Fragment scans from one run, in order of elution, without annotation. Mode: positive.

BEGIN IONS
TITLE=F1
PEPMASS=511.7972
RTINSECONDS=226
233.1229 100
185.1598 91
136.0714 68
405.7229 65
261.1177 59
86.0941 44
406.2245 37
235.1382 36
239.1445 32
434.2331 28
70.0636 23
402.2067 20
451.2584 19
234.1261 17
END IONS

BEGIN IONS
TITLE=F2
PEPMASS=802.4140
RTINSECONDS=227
436.2231 100
736.8677 46
737.3682 42
790.3732 38
244.0872 37
623.3063 36
395.6884 35
445.2225 28
266.1192 27
228.1286 26
623.8063 25
408.2278 24
437.2258 23
358.1291 23
END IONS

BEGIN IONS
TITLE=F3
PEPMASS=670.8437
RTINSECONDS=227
201.1179 100
634.3213 55
173.1236 53
300.1850 46
270.1125 29
136.0715 26
199.1755 24
635.3209 24
217.1283 21
86.0936 19
502.2657 16
245.1245 14
300.1487 14
480.2467 14
END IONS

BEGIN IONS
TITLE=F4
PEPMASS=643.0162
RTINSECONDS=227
136.0716 100
249.1531 69
183.1445 41
155.0775 36
351.1964 35
464.7454 27
268.1592 25
530.3325 24
211.1384 23
86.0933 22
266.1080 19
175.1134 18
379.1909 17
277.1495 17
END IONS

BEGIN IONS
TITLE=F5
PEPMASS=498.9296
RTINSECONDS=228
120.0768 100
219.1440 38
129.0983 31
227.0968 27
217.1277 25
186.1187 16
141.0980 14
169.0923 14
199.1017 14
247.1380 14
326.1643 11
121.0799 11
70.0638 10
245.1224 9
END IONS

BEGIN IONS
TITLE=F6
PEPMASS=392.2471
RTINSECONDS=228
120.0770 100
233.1591 25
86.0941 14
121.0802 9
245.1799 7
END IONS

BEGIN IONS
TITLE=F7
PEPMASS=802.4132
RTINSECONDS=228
436.2224 100
736.8666 39
244.0868 35
790.3729 34
737.3698 34
395.6878 32
623.3045 30
228.1286 28
266.1186 27
414.2295 25
445.2228 25
437.2242 24
623.8057 24
408.2278 22
END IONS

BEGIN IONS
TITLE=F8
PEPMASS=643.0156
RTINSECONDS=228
136.0714 100
249.1525 55
183.1443 37
351.1961 30
217.1291 29
155.0784 28
530.3310 23
211.1385 20
268.1588 20
464.7445 19
233.0899 18
233.1594 17
266.1090 16
379.1900 15
END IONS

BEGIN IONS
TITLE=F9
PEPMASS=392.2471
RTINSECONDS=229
120.0769 100
86.0940 16
233.1591 15
121.0801 9
245.1799 4
END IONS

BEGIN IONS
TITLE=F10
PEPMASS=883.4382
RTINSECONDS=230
544.2439 100
244.0867 85
471.2119 85
228.1286 79
358.1292 77
200.1337 76
245.1803 65
514.2307 65
791.3733 58
357.1706 58
580.2613 56
562.2520 54
790.8745 50
86.0933 46
END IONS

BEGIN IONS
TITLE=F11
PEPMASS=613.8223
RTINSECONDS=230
173.1227 100
201.1178 86
520.2781 84
300.1865 46
156.0720 44
337.2165 38
366.2089 32
536.2545 32
365.2106 31
136.0714 28
521.2812 28
478.2508 25
217.1272 23
393.2330 20
END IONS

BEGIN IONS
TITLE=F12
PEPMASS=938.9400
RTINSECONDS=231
186.1185 100
214.1134 60
397.2002 52
284.1174 48
496.2664 36
625.3086 32
709.3763 26
173.1232 26
233.1434 26
86.0941 26
201.1185 25
610.3099 25
217.0753 20
838.4164 19
END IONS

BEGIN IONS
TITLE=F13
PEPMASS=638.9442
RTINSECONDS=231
186.1180 100
227.0974 29
284.1172 26
141.0965 24
374.1619 20
127.0829 19
169.0926 19
326.1636 17
155.0775 16
245.1214 15
217.1284 14
567.9042 12
214.1140 11
491.2397 11
END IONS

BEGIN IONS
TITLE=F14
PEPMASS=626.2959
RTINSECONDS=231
623.0213 100
136.0712 46
488.2748 40
249.1535 35
183.1440 34
624.0228 32
488.7776 30
339.1958 20
186.1181 17
211.1381 16
541.0010 12
86.0946 12
284.1173 10
474.2924 8
END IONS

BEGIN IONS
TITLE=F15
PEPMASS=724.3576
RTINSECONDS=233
233.1437 100
326.1635 74
169.1285 62
197.1227 54
542.7420 25
86.0942 25
215.1339 24
475.2098 24
327.1658 23
570.2825 22
285.1128 20
187.1389 19
132.0975 19
245.1225 19
END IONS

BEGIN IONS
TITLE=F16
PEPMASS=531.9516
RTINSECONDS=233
120.0767 100
219.1429 55
227.0968 36
217.1279 34
129.0980 31
247.1370 27
169.0915 21
199.1024 16
121.0798 15
186.1172 13
245.1230 13
326.1644 13
141.0969 13
240.1278 11
END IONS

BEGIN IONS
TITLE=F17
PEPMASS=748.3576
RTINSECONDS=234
415.2259 100
211.1385 56
183.1439 53
416.2289 28
318.1742 24
546.2646 16
185.0867 15
316.1255 14
205.0916 14
203.0971 13
342.1771 10
104.0497 10
431.1870 9
748.3569 9
END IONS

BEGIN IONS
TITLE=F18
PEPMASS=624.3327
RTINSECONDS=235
622.0178 100
539.9960 11
END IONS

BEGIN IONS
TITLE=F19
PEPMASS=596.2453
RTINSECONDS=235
462.2585 100
337.2452 48
463.2612 33
319.2353 15
338.2487 13
126.0176 13
227.1372 12
208.0582 12
464.2609 8
480.2685 7
199.1415 6
213.1582 6
227.1732 5
209.1270 5
END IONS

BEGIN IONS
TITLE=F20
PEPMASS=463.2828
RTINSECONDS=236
120.0768 100
191.1123 81
219.1069 33
86.0938 22
245.1798 18
192.1152 10
121.0801 9
233.1583 9
220.1095 4
END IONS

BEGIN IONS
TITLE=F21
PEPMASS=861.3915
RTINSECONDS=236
350.1633 100
327.1266 52
299.1318 38
185.0866 22
351.1666 21
136.0709 19
253.1116 16
426.1931 14
328.1295 11
157.0921 10
497.2628 10
421.1992 9
300.1353 8
369.2056 6
END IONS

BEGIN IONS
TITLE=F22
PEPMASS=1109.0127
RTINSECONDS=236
415.2255 100
1109.0128 83
212.0972 45
950.9415 43
951.4435 39
211.1382 26
416.2283 25
951.9454 22
183.1438 16
422.2313 12
527.2358 12
546.2639 11
952.4445 11
845.3945 11
END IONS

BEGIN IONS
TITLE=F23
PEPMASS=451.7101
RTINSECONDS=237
136.0709 100
120.0777 45
207.1059 42
235.1013 29
86.0936 12
199.1012 12
132.0965 11
283.1380 11
243.1294 11
137.0748 10
227.0985 10
382.1680 10
208.1111 7
169.0914 6
END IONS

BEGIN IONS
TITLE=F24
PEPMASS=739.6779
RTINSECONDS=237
188.0653 100
212.0969 44
205.0910 38
183.1442 29
415.2263 24
211.1390 21
159.0869 15
86.0939 14
203.0612 13
189.0705 13
318.1736 11
184.1038 11
146.0549 10
316.1405 9
END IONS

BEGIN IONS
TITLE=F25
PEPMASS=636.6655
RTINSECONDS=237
436.2213 100
266.1179 30
408.2271 26
536.2244 26
437.2226 23
323.1382 22
395.6874 21
355.1536 18
226.1116 17
244.0862 14
322.1793 13
331.1667 12
110.0672 11
435.2617 10
END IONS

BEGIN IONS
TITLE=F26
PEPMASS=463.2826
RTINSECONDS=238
120.0761 100
191.1115 81
219.1060 39
245.1789 26
86.0935 17
192.1158 13
233.1585 10
121.0799 6
87.0965 5
261.1487 4
END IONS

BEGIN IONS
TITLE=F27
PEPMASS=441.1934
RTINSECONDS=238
177.0491 100
145.0235 37
178.0517 14
265.1486 9
117.0296 5
149.0552 5
146.0266 5
END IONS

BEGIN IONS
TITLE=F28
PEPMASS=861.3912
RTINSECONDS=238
350.1621 100
230.1078 69
327.1268 59
299.1305 42
337.2164 22
594.3088 21
351.1669 21
136.0705 20
185.0865 19
365.2113 16
426.1930 15
253.1122 14
328.1295 13
462.2580 12
END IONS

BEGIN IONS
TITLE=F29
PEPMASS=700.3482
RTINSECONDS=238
219.1426 100
327.1631 93
120.0765 93
345.1731 91
227.0964 88
297.1524 88
326.1621 80
247.1374 78
264.1161 77
676.3543 74
673.3323 73
217.1275 70
673.8333 69
351.1937 68
END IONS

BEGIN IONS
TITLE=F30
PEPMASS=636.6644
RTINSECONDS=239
436.2214 100
266.1180 32
408.2262 27
323.1384 27
437.2242 24
355.1529 17
226.1121 17
244.0853 16
110.0673 16
395.6873 15
322.1788 12
86.0938 12
155.0877 12
536.2247 12
END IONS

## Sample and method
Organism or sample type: Mus musculus
MS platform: impact
This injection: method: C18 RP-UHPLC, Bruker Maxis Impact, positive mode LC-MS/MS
